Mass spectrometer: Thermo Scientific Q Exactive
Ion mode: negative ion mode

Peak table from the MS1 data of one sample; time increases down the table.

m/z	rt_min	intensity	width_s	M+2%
179.976	9.42	3.6e4	6	-
330.870	9.42	3.6e4	4	-
383.949	9.42	3.5e4	5	-
378.886	9.42	3.2e4	4	-
159.965	9.43	3.4e5	12	-
98.956	9.43	2.0e5	22	-
176.861	9.43	1.2e5	13	-
265.042	9.43	9.2e4	9	-
220.943	9.43	4.4e4	7	-
392.905	9.43	3.8e4	6	-
288.997	9.43	3.5e4	4	-
296.982	9.44	2.2e5	10	-
334.880	9.44	1.7e5	20	-
586.854	9.44	1.4e5	9	-
294.927	9.44	1.3e5	11	-
414.846	9.44	1.1e5	9	-
202.932	9.44	1.1e5	9	-
297.153	9.44	9.5e4	92	-
290.948	9.44	7.3e4	7	-
380.939	9.44	7.1e4	8	-
403.998	9.44	6.3e4	7	-
684.831	9.44	6.0e4	8	-
742.884	9.44	4.7e4	6	-
488.877	9.45	3.3e5	13	-
140.977	9.45	2.4e5	20	-
97.974	9.45	2.0e5	21	-
398.886	9.45	1.7e5	12	-
510.859	9.45	1.6e5	16	-
141.070	9.45	1.2e5	6	-
180.033	9.45	3.6e4	6	-
409.145	9.46	5.0e4	7	-
397.890	9.46	4.8e4	5	-
296.895	9.46	3.2e4	4	-
610.799	9.47	1.2e5	9	-
608.836	9.47	9.3e4	16	-
198.983	9.47	7.8e4	15	-
644.907	9.47	7.2e4	13	-
232.902	9.47	6.1e4	17	-
278.950	9.47	5.2e4	11	-
280.909	9.47	4.8e4	11	-
362.051	9.47	4.7e4	6	-
432.856	9.47	4.0e4	6	-
500.971	9.47	4.0e4	8	-
330.879	9.47	3.7e4	11	-
512.822	9.48	1.7e5	12	-
496.863	9.48	1.3e5	12	-
293.084	9.48	4.2e4	9	-
122.966	9.48	3.6e4	6	-
78.981	9.49	3.6e5	2	-
196.951	9.49	3.4e5	14	-
194.859	9.49	2.0e5	5	-
136.017	9.49	6.9e4	204	-
236.903	9.50	9.3e4	52	-
706.812	9.50	4.8e4	8	-
300.909	9.50	4.6e4	15	-
292.763	9.50	4.4e4	8	-
177.940	9.50	3.4e4	9	-
423.161	9.50	3.2e4	40	-
195.035	9.51	1.5e5	5	-
79.957	9.51	5.5e4	34	-
96.991	9.51	4.5e4	3	-
96.986	9.51	3.7e4	10	-
312.172	9.51	3.5e4	20	-
177.012	9.52	1.0e5	4	-
425.081	9.52	6.6e4	15	-
132.946	9.52	4.5e4	13	-
97.959	9.53	3.8e4	20	-
194.860	9.55	1.7e5	5	-
176.890	9.55	6.4e4	13	-
213.186	9.55	3.2e4	102	-
184.001	9.56	7.1e4	10	-
78.952	9.56	5.5e4	4	-
292.763	9.56	3.3e4	7	-
339.200	9.56	3.3e4	5	-
179.038	9.57	1.7e5	16	-
140.963	9.57	1.5e5	19	-
195.033	9.57	1.3e5	4	-
78.952	9.57	4.6e4	5	-
78.966	9.57	4.0e4	12	-
289.115	9.58	5.0e4	9	-
118.927	9.59	7.0e4	11	-
198.893	9.60	3.2e5	12	-
99.926	9.60	1.8e5	6	-
179.884	9.60	1.4e5	12	-
180.900	9.60	5.3e4	9	-
174.934	9.60	5.0e4	14	-
294.826	9.60	4.6e4	8	-
296.820	9.61	3.5e5	8	-
134.895	9.61	3.4e5	12	-
117.929	9.61	2.5e5	12	-
114.934	9.61	1.2e5	12	-
294.871	9.61	1.1e5	10	-
115.921	9.61	7.7e4	11	-
266.900	9.61	5.7e4	12	-
161.914	9.61	4.8e4	9	-
180.883	9.61	3.4e4	11	-
83.001	9.61	3.2e4	4	-
160.935	9.62	2.9e5	15	-
198.899	9.62	1.5e5	13	-
226.830	9.62	5.3e4	10	-
287.921	9.62	5.2e4	9	-
371.538	9.63	1.2e5	7	-
196.886	9.63	1.1e5	8	-
136.892	9.63	1.0e5	13	-
604.069	9.63	4.3e4	8	-
216.854	9.63	4.1e4	8	-
141.071	9.64	1.6e5	5	-
196.984	9.64	1.1e5	12	-
161.936	9.64	3.6e4	14	-
143.916	9.65	6.3e4	27	-
165.041	9.65	4.0e4	8	-
297.820	9.66	7.7e4	8	-
194.927	9.66	6.0e4	9	-
274.872	9.66	5.8e4	25	-
135.895	9.66	4.3e4	10	-
292.020	9.66	4.0e4	6	-
372.040	9.66	3.6e4	4	-
585.047	9.67	2.0e5	5	-
159.939	9.67	1.2e5	17	-
582.037	9.67	1.0e5	7	-
175.025	9.67	9.3e4	8	-
326.188	9.67	3.4e4	28	-
601.009	9.68	4.8e4	5	-
323.028	9.68	4.5e4	5	-
156.944	9.68	3.2e4	12	-
300.001	9.69	5.6e4	4	-
113.025	9.70	1.3e5	11	-
289.512	9.70	8.8e4	6	-
194.860	9.70	5.1e4	8	-
105.955	9.70	3.9e4	12	-
262.032	9.71	9.3e4	7	24
532.840	9.71	4.9e4	14	-
352.890	9.71	4.2e4	22	-
265.042	9.72	2.6e5	7	-
259.022	9.72	1.3e5	8	20
156.999	9.72	8.2e4	87	-
292.915	9.72	5.7e4	11	-
363.020	9.72	4.5e4	5	-
78.936	9.73	3.0e5	10	-
195.034	9.74	3.5e4	25	-
603.965	9.76	2.8e5	9	-
218.006	9.76	8.7e4	22	-
723.924	9.76	4.4e4	11	-
252.992	9.76	3.9e4	8	-
301.475	9.76	3.6e4	8	-
78.982	9.77	2.6e5	7	-
701.942	9.77	5.0e4	10	-
252.491	9.78	2.8e5	10	-
527.970	9.78	2.1e5	11	-
263.475	9.78	1.6e5	10	-
312.464	9.78	8.8e4	8	-
587.979	9.78	6.8e4	10	-
506.351	9.78	4.4e4	10	-
505.623	9.79	4.5e4	10	-
254.959	9.80	1.1e5	36	-
165.040	9.80	3.4e4	5	-
293.486	9.81	8.8e4	10	-
625.947	9.81	8.8e4	11	-
506.357	9.81	3.2e4	11	-
140.963	9.82	1.7e5	12	-
370.979	9.82	7.4e4	7	-
83.001	9.82	4.2e4	19	-
273.002	9.84	3.0e5	7	-
402.011	9.84	1.1e5	8	-
138.971	9.84	6.2e4	56	-
78.936	9.84	2.0e5	3	-
164.021	9.84	7.0e4	22	-
135.051	9.84	4.1e4	28	-
156.999	9.87	8.2e4	8	-
141.070	9.89	1.8e5	7	-
83.050	9.90	3.6e4	25	-
217.016	9.90	3.2e4	26	-
140.963	9.91	1.9e5	4	-
434.864	9.91	5.1e4	33	-
83.001	9.91	4.4e4	33	-
254.913	9.95	3.1e5	37	-
156.999	9.96	9.2e4	6	-
336.887	9.97	7.7e4	26	-
78.937	9.99	1.3e5	7	-
97.000	10.01	3.5e5	6	-
96.939	10.03	3.6e5	5	-
141.071	10.03	1.8e5	4	-
475.989	10.05	6.4e4	19	-
241.958	10.05	4.2e4	14	-
190.935	10.05	3.6e4	28	-
141.070	10.07	1.9e5	16	-
378.013	10.07	1.3e5	17	-
294.993	10.07	1.2e5	26	-
497.971	10.07	4.1e4	18	-
105.955	10.07	3.6e4	9	-
293.997	10.07	3.3e4	26	-
169.046	10.10	1.4e5	25	-
442.017	10.11	1.0e5	11	-
97.000	10.12	3.1e5	4	-
244.084	10.12	6.0e4	23	-
242.201	10.12	5.0e4	8	-
83.001	10.12	4.0e4	16	-
95.976	10.12	4.0e4	34	-
168.113	10.12	3.7e4	22	-
190.936	10.12	3.4e4	7	-
122.985	10.14	1.8e5	24	-
165.041	10.14	3.7e4	183	-
191.104	10.14	3.7e4	61	-
259.022	10.17	5.6e4	8	-
252.924	10.17	4.6e4	29	-
159.965	10.18	3.2e5	44	-
156.999	10.18	8.6e4	13	-
324.083	10.18	6.0e4	27	-
362.039	10.18	5.4e4	27	-
399.994	10.18	5.2e4	28	-
425.146	10.18	3.7e4	17	-
240.977	10.19	4.5e4	12	-
167.973	10.19	3.7e4	22	-
140.964	10.20	1.8e5	3	-
402.995	10.20	1.6e5	12	-
97.000	10.21	2.8e5	2	-
140.963	10.24	1.9e5	5	-
241.959	10.24	4.2e4	9	-
136.863	10.24	3.3e4	25	-
96.939	10.25	2.6e5	4	-
96.960	10.26	3.6e5	2	-
97.000	10.26	2.1e5	5	-
179.038	10.29	1.9e5	37	-
156.999	10.30	8.2e4	4	-
78.936	10.31	9.2e4	3	-
140.963	10.32	1.9e5	6	-
156.999	10.34	8.4e4	2	-
136.863	10.35	3.4e4	6	-
78.936	10.36	8.2e4	5	-
96.939	10.38	2.0e5	16	-
97.000	10.41	2.4e5	10	-
141.071	10.41	1.9e5	7	-
78.981	10.41	7.5e4	6	-
652.171	10.43	5.6e4	7	-
105.955	10.43	3.9e4	12	-
156.999	10.44	7.8e4	3	-
140.963	10.49	1.3e5	3	-
136.863	10.49	3.3e4	15	-
105.955	10.50	3.8e4	5	-
156.999	10.51	8.1e4	4	-
140.964	10.52	1.9e5	13	-
234.976	10.53	6.9e4	168	-
83.001	10.53	4.4e4	20	-
141.070	10.55	1.7e5	3	-
97.000	10.55	1.4e5	3	-
96.939	10.55	1.4e5	4	-
140.963	10.56	1.6e5	2	-
667.064	10.57	3.4e5	9	46
333.029	10.57	2.6e5	9	-
306.067	10.57	3.9e4	13	-
620.020	10.57	3.3e4	9	-
709.122	10.57	3.2e4	12	-
96.939	10.58	1.5e5	8	-
633.127	10.58	7.7e4	10	-
159.939	10.58	5.4e4	26	-
78.937	10.58	5.3e4	5	-
334.026	10.59	1.0e5	10	-
764.050	10.59	3.8e4	8	-
236.953	10.59	3.6e4	34	-
141.071	10.60	1.8e5	6	-
306.040	10.64	5.3e4	13	-
136.863	10.66	3.2e4	9	-
140.963	10.67	1.8e5	7	-
402.011	10.67	3.3e4	14	-
481.977	10.69	7.7e4	13	-
104.021	10.69	5.1e4	178	-
97.000	10.70	1.4e5	7	-
78.981	10.70	4.9e4	16	-
105.955	10.70	4.3e4	11	-
83.049	10.70	4.3e4	41	-
141.071	10.71	1.9e5	7	-
78.937	10.72	4.3e4	9	-
179.038	10.73	2.0e5	33	-
423.030	10.75	1.1e5	19	-
156.998	10.75	8.1e4	3	-
83.001	10.75	4.0e4	13	-
78.982	10.77	3.8e4	7	-
97.000	10.79	1.2e5	6	-
156.998	10.81	7.4e4	3	-
141.070	10.86	1.9e5	17	-
156.999	10.91	8.0e4	7	-
179.038	10.92	1.9e5	7	-
140.963	10.99	1.8e5	4	-
521.983	10.99	5.7e4	27	-
442.017	11.00	5.1e4	26	-
156.999	11.04	9.2e4	11	-
140.964	11.08	1.6e5	7	-
96.939	11.08	8.3e4	4	-
105.955	11.08	3.4e4	8	-
179.038	11.11	1.9e5	5	-
141.071	11.11	1.9e5	22	-
535.084	11.11	1.6e5	11	-
83.049	11.11	4.2e4	14	-
78.981	11.11	3.4e4	25	-
97.000	11.12	8.9e4	12	-
156.999	11.17	9.0e4	8	-
83.050	11.26	3.5e4	6	-
105.955	11.29	3.4e4	8	-
146.102	11.30	1.9e5	32	-
97.000	11.30	7.8e4	7	-
265.057	11.30	4.7e4	32	-
145.154	11.31	3.3e4	16	-
179.038	11.32	2.0e5	18	-
140.963	11.33	1.8e5	4	-
227.101	11.33	9.8e4	36	-
156.999	11.33	8.7e4	6	-
96.939	11.33	8.4e4	15	-
145.042	11.33	3.3e4	11	-
98.974	11.39	3.9e4	6	-
140.963	11.40	1.8e5	3	-
156.999	11.40	8.5e4	9	-
83.001	11.40	4.4e4	26	-
105.955	11.43	3.7e4	4	-
98.974	11.45	4.4e4	16	-
141.071	11.46	1.7e5	6	-
97.000	11.46	7.0e4	6	-
83.049	11.46	4.1e4	12	-
140.963	11.47	1.3e5	3	-
105.017	11.49	1.0e5	179	-
96.939	11.49	6.9e4	3	-
140.963	11.51	1.8e5	4	-
179.038	11.52	1.9e5	7	-
141.070	11.52	1.5e5	6	-
97.001	11.56	5.8e4	6	-
105.955	11.56	3.4e4	4	-
96.939	11.62	6.6e4	11	-
140.963	11.66	1.4e5	3	-
97.000	11.67	6.4e4	6	-
140.964	11.73	1.8e5	5	-
155.874	11.74	4.6e4	178	-
141.070	11.80	1.7e5	16	-
156.999	11.80	8.1e4	10	-
141.071	11.85	1.5e5	8	-
98.974	11.85	3.5e4	7	-
98.974	11.98	3.2e4	3	-
141.071	12.00	1.5e5	3	-
105.955	12.01	3.4e4	19	-
140.963	12.02	1.8e5	19	-
146.966	12.04	2.8e5	126	-
156.999	12.04	7.9e4	9	-
141.071	12.07	1.5e5	5	-
181.947	12.08	3.3e4	178	-
141.070	12.10	1.7e5	13	-
156.998	12.10	8.6e4	14	-
97.000	12.10	5.2e4	7	-
97.001	12.16	3.5e4	6	-
140.963	12.27	1.8e5	13	-
242.176	12.28	5.8e4	343	-
83.001	12.28	4.4e4	14	-
180.924	12.31	4.4e4	103	-
156.998	12.33	8.1e4	3	-
83.001	12.37	4.1e4	6	-
83.050	12.37	3.3e4	6	-
132.868	12.39	1.2e5	176	-
215.092	12.39	7.3e4	353	-
97.001	12.39	4.3e4	6	-
98.974	12.39	3.4e4	8	-
273.134	12.40	3.4e4	357	-
277.129	12.41	5.4e4	189	-
141.070	12.45	2.0e5	7	-
97.000	12.45	6.1e4	5	-
83.049	12.45	4.4e4	15	-
105.955	12.46	3.8e4	12	-
203.092	12.47	3.6e4	220	-
141.071	12.48	1.8e5	4	-
231.087	12.48	5.1e4	339	-
172.098	12.50	3.5e4	4	-
158.989	12.51	3.9e4	362	-
217.108	12.51	3.3e4	18	-
140.963	12.52	2.0e5	12	-
156.998	12.52	8.2e4	12	-
96.939	12.52	6.3e4	9	-
83.001	12.52	4.5e4	11	-
136.863	12.53	3.2e4	10	-
140.963	12.57	2.0e5	3	-
134.865	12.57	7.3e4	178	-
127.997	12.57	5.8e4	195	-
105.955	12.58	3.9e4	9	-
291.145	12.61	3.4e4	174	-
141.071	12.63	2.1e5	16	-
97.000	12.63	6.0e4	8	-
83.049	12.63	4.1e4	8	-
140.964	12.66	2.0e5	7	-
223.020	12.66	1.6e5	167	-
156.999	12.66	8.6e4	11	-
96.939	12.66	5.6e4	5	-
203.023	12.66	5.4e4	54	-
97.001	12.67	5.1e4	4	-
233.103	12.67	4.3e4	335	-
83.001	12.67	4.2e4	18	-
105.955	12.67	4.0e4	5	-
99.926	12.68	1.7e5	48	-
260.976	12.69	9.8e4	266	-
177.077	12.70	4.3e4	181	-
298.932	12.71	6.8e4	199	-
246.981	12.71	5.5e4	86	-
299.006	12.71	3.6e4	37	-
105.955	12.72	4.1e4	3	-
282.958	12.73	9.1e4	107	-
143.991	12.73	6.5e4	78	-
